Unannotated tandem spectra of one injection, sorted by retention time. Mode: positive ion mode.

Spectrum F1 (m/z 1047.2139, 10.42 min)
MZ: 87.0429; 99.0808; 505.3322; 621.4164; 649.4142; 679.4616; 737.4921; 853.5797; 853.6132; 1018.7078; 1019.2526; 1019.7143; 1020.2134; 1024.1975; 1024.7274; 1027.7024; 1042.7697; 1043.2290; 1044.2318; 1044.7345; 1045.2402; 1047.2080
Int.: 9; 3; 3; 3; 2; 4; 3; 4; 3; 5; 4; 6; 3; 2; 6; 3; 3; 5; 19; 20; 26; 100

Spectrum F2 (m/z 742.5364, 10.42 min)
MZ: 235.1276; 269.0115; 303.2075; 460.2799; 461.2863; 661.7558; 686.8035; 687.1411; 687.4791; 687.8101; 688.1553; 726.1406; 738.5163; 738.6093; 738.9058; 739.4960; 739.5834; 739.6329; 740.1437; 740.4597; 740.4957; 742.5330
Int.: 9; 9; 8; 64; 30; 10; 37; 34; 75; 18; 9; 10; 9; 9; 13; 9; 9; 9; 9; 8; 9; 100

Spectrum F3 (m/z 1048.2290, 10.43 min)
MZ: 81.0287; 87.0446; 117.0882; 157.1229; 229.1419; 233.1724; 359.2057; 853.5874; 1018.7112; 1019.2209; 1019.7044; 1023.7058; 1024.1812; 1024.6970; 1025.2008; 1044.2318; 1044.7261; 1045.2313; 1045.7494; 1046.2505; 1046.7054; 1048.2266
Int.: 3; 6; 2; 2; 3; 2; 2; 2; 7; 3; 5; 4; 3; 5; 3; 11; 9; 12; 12; 4; 83; 100

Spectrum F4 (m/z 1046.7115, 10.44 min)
MZ: 81.0317; 87.0438; 117.0888; 145.0855; 175.1342; 447.2845; 621.3983; 679.4605; 686.8140; 853.5865; 911.6179; 969.6743; 1018.1897; 1018.7106; 1019.2204; 1024.6938; 1042.2688; 1043.3013; 1044.2374; 1044.7234; 1045.0497; 1046.7100
Int.: 3; 16; 3; 4; 3; 4; 3; 3; 4; 4; 4; 4; 4; 9; 5; 9; 3; 3; 8; 23; 3; 100

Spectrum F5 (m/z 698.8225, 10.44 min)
MZ: 87.0432; 117.0909; 157.1068; 175.1330; 215.1434; 244.1672; 247.8275; 409.2729; 438.2907; 447.2951; 496.3320; 496.8272; 559.5126; 560.5168; 621.4262; 679.4575; 695.4576; 695.7340; 696.1346; 696.4681; 696.8013; 697.1491
Int.: 26; 29; 14; 19; 15; 16; 16; 15; 29; 23; 14; 15; 24; 37; 14; 22; 17; 22; 89; 100; 64; 32

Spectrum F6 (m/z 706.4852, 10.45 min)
MZ: 87.0421; 101.0961; 117.0919; 215.1458; 247.8315; 365.1365; 366.1383; 389.2518; 409.2711; 447.2879; 467.3068; 563.3796; 679.4615; 686.8033; 687.1383; 699.1573; 703.8154; 704.1528; 704.4870; 704.8360; 704.9716; 706.4854
Int.: 4; 4; 4; 3; 4; 22; 7; 4; 3; 3; 3; 3; 5; 3; 5; 3; 4; 5; 8; 6; 3; 100

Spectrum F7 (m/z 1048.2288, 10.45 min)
MZ: 117.0966; 506.3426; 631.4034; 680.4608; 737.5027; 795.5383; 803.5718; 853.5803; 970.6949; 1018.7015; 1019.2198; 1023.7028; 1024.2034; 1024.7003; 1044.2310; 1044.7341; 1045.2471; 1045.7410; 1046.2334; 1046.4772; 1046.7074; 1048.2268
Int.: 2; 2; 2; 2; 2; 3; 2; 2; 2; 2; 3; 2; 4; 3; 11; 10; 14; 8; 7; 2; 66; 100

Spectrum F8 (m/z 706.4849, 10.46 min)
MZ: 81.0318; 87.0434; 101.0949; 117.0905; 175.1348; 233.1765; 244.1617; 247.8284; 325.2206; 365.1353; 366.1366; 438.2899; 467.3127; 496.3289; 563.3828; 621.4178; 679.4589; 703.8137; 704.1533; 704.4989; 704.8311; 706.4854
Int.: 3; 2; 3; 3; 3; 2; 2; 3; 2; 17; 3; 2; 3; 2; 2; 2; 2; 3; 6; 8; 10; 100

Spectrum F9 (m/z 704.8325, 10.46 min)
MZ: 81.0316; 87.0441; 117.0896; 157.1251; 233.1772; 305.8692; 325.2202; 365.1343; 366.1435; 409.2654; 438.2924; 447.2850; 467.3134; 496.3327; 496.8394; 505.3376; 563.3759; 621.4158; 679.4592; 686.7989; 698.8245; 704.8391
Int.: 13; 24; 17; 12; 11; 12; 18; 100; 11; 9; 21; 15; 13; 11; 10; 10; 11; 23; 19; 10; 9; 34

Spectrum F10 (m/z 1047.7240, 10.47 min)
MZ: 81.0302; 87.0452; 115.0746; 175.1358; 564.3807; 679.4551; 737.4957; 738.5142; 795.5448; 853.5999; 854.5866; 911.6274; 1023.6888; 1024.2106; 1043.7394; 1043.7689; 1044.2251; 1044.7339; 1045.1072; 1045.2432; 1045.7529; 1047.7225
Int.: 2; 5; 2; 2; 2; 3; 3; 2; 2; 3; 2; 3; 4; 5; 2; 2; 8; 19; 2; 11; 13; 100

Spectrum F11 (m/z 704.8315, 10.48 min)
MZ: 81.0312; 87.0447; 117.0909; 157.1202; 175.1351; 215.1449; 247.8287; 267.1763; 273.1866; 305.8710; 365.1343; 366.1398; 380.2495; 389.2485; 409.2655; 438.2888; 447.2955; 467.8076; 505.3324; 621.4188; 679.4599; 704.8305
Int.: 19; 27; 25; 18; 19; 16; 17; 16; 18; 25; 100; 21; 20; 21; 23; 22; 27; 18; 25; 25; 32; 62

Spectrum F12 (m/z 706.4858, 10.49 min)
MZ: 99.0800; 115.0748; 117.0900; 175.1324; 186.1251; 267.1767; 305.8699; 325.2203; 365.1357; 366.1392; 389.2523; 409.2673; 447.2938; 467.3087; 496.3300; 505.3365; 621.4170; 703.8145; 704.1508; 704.4999; 704.8364; 706.4854
Int.: 3; 2; 3; 2; 2; 3; 2; 2; 12; 2; 2; 2; 2; 3; 2; 2; 2; 3; 3; 7; 8; 100

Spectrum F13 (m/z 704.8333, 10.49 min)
MZ: 87.0446; 117.0898; 175.1333; 186.1240; 247.8313; 305.8702; 325.2155; 363.9083; 365.1360; 366.1412; 389.2532; 409.2687; 438.2850; 447.2944; 467.3106; 496.3267; 505.3308; 525.3463; 563.3754; 621.4181; 679.4594; 704.8319
Int.: 24; 26; 17; 17; 18; 15; 16; 14; 100; 22; 20; 24; 22; 22; 18; 21; 24; 19; 21; 18; 32; 38

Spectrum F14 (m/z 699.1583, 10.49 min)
MZ: 81.0302; 87.0431; 99.0820; 101.0971; 117.0902; 175.1306; 247.8267; 305.8697; 380.2476; 389.2501; 409.2648; 438.2910; 447.2917; 467.3076; 496.3292; 505.3368; 563.3745; 621.4068; 679.4596; 696.1298; 696.4717; 696.8070
Int.: 41; 62; 45; 34; 100; 36; 33; 40; 40; 45; 48; 50; 61; 65; 44; 58; 37; 47; 36; 61; 62; 42

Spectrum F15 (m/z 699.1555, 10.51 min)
MZ: 81.0305; 87.0429; 99.0823; 117.0919; 175.1346; 215.1446; 247.8284; 305.8682; 389.2527; 409.2755; 438.2845; 447.2969; 467.3122; 496.3364; 505.3317; 525.3512; 563.3705; 621.4203; 679.4618; 696.1288; 696.4619; 696.8044
Int.: 49; 70; 62; 55; 72; 72; 60; 49; 81; 57; 62; 100; 76; 55; 68; 52; 55; 80; 86; 55; 49; 78

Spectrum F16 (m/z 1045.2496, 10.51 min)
MZ: 87.0460; 117.0930; 157.1058; 203.1287; 561.3650; 563.3799; 621.4161; 679.4587; 737.5005; 738.5121; 795.5482; 796.5374; 853.5712; 911.6216; 969.6552; 970.6745; 1023.6946; 1024.2117; 1025.2268; 1027.7286; 1042.7833; 1045.2480
Int.: 10; 14; 11; 10; 12; 11; 16; 23; 13; 12; 18; 12; 19; 17; 17; 12; 14; 22; 13; 12; 13; 100

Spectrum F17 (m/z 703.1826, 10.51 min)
MZ: 81.0301; 87.0425; 117.0912; 157.1223; 175.1339; 286.8618; 305.8742; 325.2200; 365.1367; 380.2529; 389.2502; 409.2670; 438.2885; 447.2961; 467.3074; 496.3306; 505.3363; 554.3703; 563.3817; 621.4201; 679.4614; 699.4777
Int.: 35; 40; 97; 35; 50; 36; 52; 49; 100; 36; 56; 64; 65; 55; 66; 51; 72; 39; 56; 70; 86; 37

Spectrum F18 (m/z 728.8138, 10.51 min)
MZ: 203.1256; 325.2151; 331.1961; 371.2437; 409.2720; 685.4367; 686.4389; 705.4650; 705.8007; 706.1477; 706.4865; 706.8214; 707.1631; 707.4923; 707.8171; 725.1392; 725.4777; 725.5828; 725.8227; 726.1472; 726.4938; 726.5855
Int.: 5; 5; 6; 6; 5; 67; 63; 15; 10; 100; 99; 74; 31; 31; 6; 10; 9; 22; 19; 10; 5; 17

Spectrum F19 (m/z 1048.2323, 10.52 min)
MZ: 87.0445; 389.2482; 505.3368; 563.3736; 621.4175; 679.4602; 737.5064; 795.5448; 796.5481; 853.5895; 911.6322; 969.6904; 970.6721; 1024.2041; 1044.2345; 1044.7266; 1045.1171; 1045.2444; 1045.7494; 1046.2560; 1046.7096; 1048.2303
Int.: 2; 1; 1; 1; 2; 2; 2; 2; 1; 2; 1; 1; 1; 1; 3; 5; 1; 14; 17; 11; 20; 100

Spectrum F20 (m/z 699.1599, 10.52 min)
MZ: 87.0440; 99.0796; 117.0898; 175.1323; 233.1726; 247.8253; 248.1651; 267.1769; 305.8689; 380.2422; 389.2484; 409.2697; 438.2906; 438.7899; 447.2930; 467.3090; 496.3371; 505.3389; 525.3428; 563.3754; 621.4194; 679.4625
Int.: 75; 65; 91; 69; 39; 42; 48; 49; 52; 58; 59; 42; 62; 48; 100; 83; 57; 46; 45; 79; 70; 86

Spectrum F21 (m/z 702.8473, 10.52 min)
MZ: 81.0317; 87.0445; 117.0908; 175.1319; 186.1237; 233.1744; 247.8300; 267.1768; 305.8724; 325.2205; 363.9137; 365.1355; 389.2527; 409.2721; 438.2888; 447.2910; 467.3096; 467.8087; 496.3317; 505.3362; 621.4215; 679.4578
Int.: 38; 40; 57; 51; 59; 40; 45; 46; 56; 47; 38; 75; 50; 45; 93; 64; 57; 45; 56; 71; 52; 100

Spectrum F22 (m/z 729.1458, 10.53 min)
MZ: 175.1300; 671.4453; 685.4359; 686.4420; 687.4429; 705.4733; 705.8080; 706.1476; 706.4875; 706.8219; 707.1543; 707.4896; 707.8336; 725.4905; 725.5643; 725.5938; 725.8227; 726.4884; 726.5886; 727.4736; 727.5555; 727.6091
Int.: 9; 6; 58; 28; 10; 6; 9; 72; 100; 76; 29; 14; 6; 17; 14; 13; 8; 8; 15; 31; 6; 8

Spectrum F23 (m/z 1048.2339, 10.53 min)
MZ: 175.1342; 447.2974; 505.3390; 563.3786; 621.4166; 622.4208; 679.4612; 737.4992; 738.5060; 795.5427; 853.5860; 854.6154; 969.6785; 1044.2366; 1044.7280; 1045.2477; 1045.6176; 1045.7502; 1046.1411; 1046.2534; 1046.7068; 1048.2324
Int.: 1; 1; 1; 1; 2; 1; 1; 2; 1; 2; 1; 1; 1; 2; 3; 12; 1; 12; 1; 10; 14; 100

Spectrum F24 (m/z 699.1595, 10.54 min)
MZ: 87.0451; 99.0805; 117.0905; 157.1247; 175.1313; 233.1743; 247.8308; 267.1797; 305.8684; 380.2479; 389.2524; 409.2670; 438.2885; 447.2946; 467.3084; 467.8128; 496.3311; 505.3370; 525.3548; 563.3762; 621.4229; 679.4645
Int.: 43; 56; 100; 47; 58; 45; 45; 41; 38; 43; 89; 73; 53; 80; 78; 40; 40; 61; 65; 68; 55; 75

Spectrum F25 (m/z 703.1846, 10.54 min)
MZ: 99.0790; 117.0911; 175.1330; 244.1643; 267.1773; 273.1875; 305.8717; 313.1990; 365.1346; 389.2514; 409.2678; 438.2903; 447.2958; 467.3077; 496.3324; 505.3326; 563.3752; 621.4195; 622.4216; 679.4608; 680.4641; 699.4811
Int.: 60; 42; 63; 40; 48; 40; 54; 44; 100; 69; 61; 84; 80; 55; 45; 79; 65; 70; 42; 89; 43; 40

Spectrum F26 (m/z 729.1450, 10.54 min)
MZ: 87.0439; 99.0837; 337.0956; 685.4367; 686.4426; 687.4343; 705.7945; 706.0081; 706.1506; 706.4852; 706.8201; 707.1547; 707.4944; 725.4927; 725.6000; 725.7866; 725.8334; 725.9952; 726.5929; 727.4083; 727.4750; 727.5956
Int.: 5; 4; 4; 53; 20; 11; 8; 4; 100; 90; 57; 24; 20; 8; 18; 7; 14; 5; 13; 6; 26; 8

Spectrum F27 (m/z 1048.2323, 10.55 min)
MZ: 389.2477; 447.2952; 505.3426; 563.3737; 621.4110; 679.4671; 680.4562; 737.4990; 795.5397; 796.5381; 853.5870; 911.6297; 912.6362; 969.6730; 1027.7150; 1044.2224; 1044.7258; 1045.2490; 1045.7529; 1046.2589; 1046.7052; 1048.2312
Int.: 1; 1; 1; 1; 1; 2; 1; 2; 2; 1; 2; 1; 1; 1; 1; 2; 2; 11; 14; 10; 11; 100

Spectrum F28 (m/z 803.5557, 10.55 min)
MZ: 117.0918; 175.1276; 233.1738; 409.2709; 438.7888; 447.2957; 467.3062; 467.8059; 496.3275; 525.3493; 554.3716; 621.4202; 679.4625; 680.4622; 737.5005; 738.5074; 795.5472; 796.5537; 801.2389; 801.5692; 801.9058; 803.5590
Int.: 3; 3; 3; 3; 2; 4; 4; 2; 3; 4; 3; 3; 3; 2; 4; 2; 5; 3; 11; 20; 16; 100

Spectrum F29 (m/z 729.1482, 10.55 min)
MZ: 660.8583; 685.4385; 686.4363; 687.4404; 695.5826; 705.8079; 706.1497; 706.3898; 706.4836; 706.8227; 707.1520; 707.4871; 707.8218; 725.1484; 725.4934; 725.5849; 725.8237; 726.0153; 726.1594; 726.5063; 726.5885; 727.4719
Int.: 4; 44; 25; 8; 4; 4; 94; 4; 100; 47; 16; 15; 4; 13; 9; 19; 13; 5; 4; 9; 24; 36

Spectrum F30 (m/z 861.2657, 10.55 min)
MZ: 186.1263; 467.3117; 496.8305; 505.3449; 545.3713; 559.5098; 583.3948; 583.8931; 680.4534; 706.4835; 802.8895; 803.2214; 803.5577; 803.8906; 853.5798; 857.6121; 857.6674; 858.3173; 858.6674; 859.2776; 859.6111; 861.2617
Int.: 4; 5; 3; 4; 3; 3; 3; 4; 3; 3; 14; 19; 11; 16; 3; 6; 25; 3; 20; 15; 19; 100

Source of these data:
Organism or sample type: Homo sapiens
MS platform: maXis
Run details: material: feces
Project: Danone fermentation study
